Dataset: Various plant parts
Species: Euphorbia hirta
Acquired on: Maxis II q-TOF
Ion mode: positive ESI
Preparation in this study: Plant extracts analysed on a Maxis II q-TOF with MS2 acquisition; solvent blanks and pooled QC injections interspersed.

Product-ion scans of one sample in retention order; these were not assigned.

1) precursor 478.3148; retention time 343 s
mass/charge	93.072	95.084	107.088	109.102	133.107	137.060	145.104	153.058	159.118	161.092	163.077	173.130	175.076	177.091	178.094	191.109	217.121	217.157	285.188	393.276	443.279	478.318
Rel. Int.	4.4	3.6	3.2	2.7	2.4	15.4	2.4	3.5	3.8	10.4	2.6	2.7	2.7	100.0	5.0	10.0	12.2	2.6	3.2	7.9	6.1	8.2

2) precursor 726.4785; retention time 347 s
mass/charge	85.030	97.027	146.092	168.137	169.143	221.137	242.175	243.165	260.184	330.187	335.257	448.247	520.395	520.486	521.396	563.221	564.423	565.432	682.450	683.457	708.469	726.479
Rel. Int.	0.6	0.5	0.7	7.6	0.9	0.9	1.7	0.6	1.4	0.6	1.3	0.5	16.1	0.8	4.1	0.6	19.2	3.9	8.9	1.7	0.9	100.0

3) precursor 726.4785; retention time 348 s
mass/charge	73.028	81.070	89.065	121.106	168.137	170.150	212.163	221.144	242.172	260.186	335.258	390.748	503.375	520.397	521.400	564.421	565.432	682.455	683.448	726.479
Rel. Int.	0.6	0.7	0.5	0.6	8.8	0.5	0.6	0.6	2.8	0.9	1.5	0.6	0.5	19.1	3.2	21.9	4.9	7.0	2.6	100.0

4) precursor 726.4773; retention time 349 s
mass/charge	81.032	133.087	149.132	168.139	169.143	186.147	242.172	260.185	335.256	520.401	521.406	564.424	564.498	565.434	682.447	683.458	708.453	726.477
Rel. Int.	0.8	0.7	0.6	8.6	0.6	0.8	1.7	1.2	1.1	20.5	2.9	17.0	1.0	3.5	8.6	2.3	0.8	100.0

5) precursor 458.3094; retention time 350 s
mass/charge	109.102	121.100	135.118	147.118	243.216	251.171	261.219	277.214	301.217	303.232	315.232	333.230	351.229	369.240	387.249	388.255	405.261	406.271	423.275	423.326	424.278	458.314
Rel. Int.	15.6	12.1	9.0	17.2	12.7	9.9	24.9	11.0	13.3	21.1	11.6	13.6	16.6	42.4	61.1	9.2	100.0	23.3	94.1	10.7	10.2	20.9

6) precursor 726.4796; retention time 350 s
mass/charge	121.101	127.055	168.138	169.139	194.157	242.173	260.184	261.183	335.243	520.399	520.472	521.399	564.424	564.539	565.429	682.453	682.554	683.463	690.469	708.427	708.481	726.476
Rel. Int.	0.8	0.6	12.2	0.7	0.7	3.8	1.6	0.6	0.7	24.5	2.1	5.1	23.5	0.6	5.6	9.1	0.8	1.4	0.7	0.6	1.2	100.0

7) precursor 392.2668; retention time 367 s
mass/charge	91.054	93.071	105.070	107.084	119.085	121.065	121.101	131.084	145.101	149.022	157.101	159.114	169.099	171.117	172.127	173.124	197.133	209.132	211.145	263.179	373.251	392.265
Rel. Int.	20.0	21.1	23.4	27.0	35.7	25.9	18.1	20.7	41.7	39.2	35.0	30.3	18.5	17.8	23.7	18.4	19.5	23.8	21.5	22.3	41.3	100.0

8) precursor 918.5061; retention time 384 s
mass/charge	229.148	261.220	267.158	335.260	351.141	407.173	425.177	443.193	527.374	528.389	545.374	546.396	593.352	667.390	685.388	686.396	703.405	704.414	721.422	722.416	722.459	918.495
Rel. Int.	6.4	14.3	10.0	65.0	21.6	9.9	22.8	30.0	12.0	9.6	14.1	6.5	6.4	18.1	30.6	14.6	100.0	19.8	51.1	28.0	6.8	10.6

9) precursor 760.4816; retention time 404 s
mass/charge	187.147	193.119	227.128	261.218	267.158	268.157	268.167	300.291	309.172	335.255	336.272	364.320	421.259	471.343	527.372	528.373	544.372	545.380	546.382	563.399	564.394	569.419
Rel. Int.	4.7	5.0	4.5	8.9	59.4	4.5	6.3	3.4	3.5	49.6	4.4	3.8	3.7	5.3	39.9	5.1	4.9	100.0	16.5	12.8	4.2	3.6

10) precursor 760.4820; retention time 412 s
mass/charge	109.101	147.121	193.125	227.127	261.222	267.158	268.157	309.163	335.257	336.256	353.266	421.249	453.336	527.374	528.380	545.381	545.465	546.384	563.393	564.395	569.378	587.388
Rel. Int.	2.5	3.3	9.0	5.3	17.1	59.8	3.5	3.0	63.5	7.0	3.0	4.5	3.6	43.4	6.2	100.0	2.6	26.3	15.8	3.6	3.0	5.9

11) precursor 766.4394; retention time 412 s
mass/charge	95.086	99.046	154.021	165.123	181.130	203.142	208.157	208.182	219.118	263.153	269.135	279.118	283.175	307.256	313.194	317.212	434.009	487.227	519.297	560.449	722.482	766.444
Rel. Int.	1.8	2.0	1.6	4.3	1.8	1.5	1.7	1.4	1.5	1.9	2.5	1.4	1.9	1.5	1.6	4.5	1.6	1.7	1.9	4.0	1.4	100.0

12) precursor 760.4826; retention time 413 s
mass/charge	109.104	133.102	149.132	193.122	227.130	243.212	261.220	267.160	267.199	268.165	335.257	336.259	421.257	435.275	527.369	528.380	545.382	546.386	563.386	564.400	569.385	671.417
Rel. Int.	4.1	2.9	3.1	7.9	5.7	3.8	13.0	64.1	3.3	5.4	45.9	11.6	5.3	5.2	39.6	10.0	100.0	18.4	13.0	3.0	3.5	2.9
